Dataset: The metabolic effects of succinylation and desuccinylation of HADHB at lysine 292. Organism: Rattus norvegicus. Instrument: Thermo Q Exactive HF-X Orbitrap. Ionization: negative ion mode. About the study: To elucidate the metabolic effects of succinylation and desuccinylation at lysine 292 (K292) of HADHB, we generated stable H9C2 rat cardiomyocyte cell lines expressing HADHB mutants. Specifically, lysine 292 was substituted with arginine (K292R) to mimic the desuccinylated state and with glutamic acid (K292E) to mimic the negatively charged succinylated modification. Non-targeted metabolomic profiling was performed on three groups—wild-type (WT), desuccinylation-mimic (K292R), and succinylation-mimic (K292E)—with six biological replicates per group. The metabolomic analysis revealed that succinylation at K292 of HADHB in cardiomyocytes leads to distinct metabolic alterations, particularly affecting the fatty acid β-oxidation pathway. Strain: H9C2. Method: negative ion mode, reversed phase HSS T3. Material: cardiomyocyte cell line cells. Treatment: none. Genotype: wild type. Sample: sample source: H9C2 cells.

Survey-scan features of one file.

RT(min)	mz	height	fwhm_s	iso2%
4.65	271.1175	5.3e5	7	-
4.65	163.0392	5.3e5	49	-
4.66	316.1584	4.4e6	4	-
4.66	189.1127	3.1e6	15	-
4.66	322.1659	2.1e6	11	-
4.66	317.0142	2.1e6	11	-
4.66	223.0955	1.9e6	4	-
4.66	357.1014	1.7e6	10	-
4.66	283.1179	8.2e5	7	-
4.66	247.0951	8.0e5	4	-
4.66	97.0647	5.6e5	56	-
4.66	115.0582	4.9e5	13	-
4.67	168.1022	4.3e6	5	-
4.67	269.1395	1.8e6	7	-
4.67	208.9834	1.2e6	7	-
4.67	305.1509	1.0e6	7	-
4.67	291.0609	9.3e5	8	-
4.67	505.9876	7.9e5	24	-
4.67	133.0647	7.9e5	13	-
4.67	119.9459	5.5e5	20	-
4.67	180.9884	5.2e5	14	-
4.67	111.0439	4.7e5	14	-
4.68	177.0550	4.9e6	7	-
4.68	576.2247	2.1e6	6	-
4.68	153.0546	9.3e5	8	-
4.68	172.1418	8.3e5	76	-
4.68	318.5892	7.7e5	7	-
4.68	606.0751	6.6e5	21	-
4.68	259.1178	6.3e5	7	-
4.68	132.0292	5.6e5	14	-
4.68	189.0181	4.8e5	6	-
4.70	459.1480	3.3e6	4	-
4.70	219.1059	2.9e6	4	-
4.70	98.9728	6.9e5	61	-
4.70	338.1198	5.9e5	6	-
4.71	253.1059	5.4e6	8	-
4.71	431.0686	3.8e6	5	-
4.71	391.0500	2.6e6	6	-
4.71	369.0663	2.1e6	6	-
4.71	453.0496	1.7e6	5	-
4.71	393.0474	1.4e6	3	-
4.71	371.0631	1.1e6	9	-
4.71	169.0496	8.3e5	10	-
4.71	162.8924	6.4e5	10	-
4.71	281.0589	6.1e5	22	-
4.71	267.0899	5.7e5	9	-
4.72	415.0930	3.7e6	6	-
4.72	139.1115	1.8e6	9	-
4.72	117.0335	1.7e6	7	-
4.72	255.1230	1.5e6	6	-
4.72	433.0162	5.9e5	5	-
4.72	144.0292	5.0e5	11	-
4.73	168.0296	2.7e6	5	-
4.73	83.2720	5.0e5	6	-
4.73	213.1488	4.6e5	12	-
4.75	211.1329	4.3e6	5	-
4.75	340.1218	2.4e6	11	-
4.75	271.1540	1.6e6	5	-
4.75	298.1300	9.0e5	4	-
4.75	239.0902	6.6e5	8	-
4.75	213.1856	5.9e5	16	-
4.76	547.9580	1.8e6	115	-
4.76	277.1074	1.4e6	8	-
4.76	229.1439	1.4e6	8	-
4.76	419.2044	1.3e6	3	-
4.76	460.2108	9.8e5	8	-
4.76	339.1437	8.2e5	5	-
4.76	236.0951	7.9e5	11	-
4.76	343.2077	6.1e5	5	-
4.76	89.0425	5.7e5	6	-
4.76	137.0595	5.6e5	5	-
4.76	289.0094	5.1e5	9	-
4.77	253.1437	3.0e6	5	-
4.77	171.0267	1.6e6	76	-
4.77	354.1729	6.7e5	8	-
4.77	198.0405	6.3e5	4	-
4.78	180.0295	2.3e6	5	-
4.78	308.9567	9.8e5	51	-
4.78	345.2282	8.3e5	15	-
4.78	153.0909	6.8e5	24	-
4.78	149.0235	5.2e5	8	-
4.78	236.0776	5.0e5	15	-
4.78	165.0544	4.6e5	3	-
4.80	279.1237	2.2e6	7	-
4.80	193.0985	2.1e6	13	-
4.80	361.0416	1.3e6	12	-
4.80	243.1237	1.2e6	13	-
4.80	301.2014	9.5e5	14	-
4.80	207.0677	6.5e5	17	-
4.80	236.1283	5.7e5	3	-
4.80	209.0664	5.3e5	10	-
4.80	157.0127	5.1e5	8	-
4.80	120.0115	4.7e5	4	-
4.80	110.0235	4.5e5	10	-
4.81	163.0751	2.4e6	5	-
4.81	492.1234	2.0e6	3	-
4.81	281.1392	1.7e6	13	-
4.81	201.9566	7.2e5	12	-
4.81	450.1714	6.9e5	4	-
4.81	116.0422	5.4e5	53	-
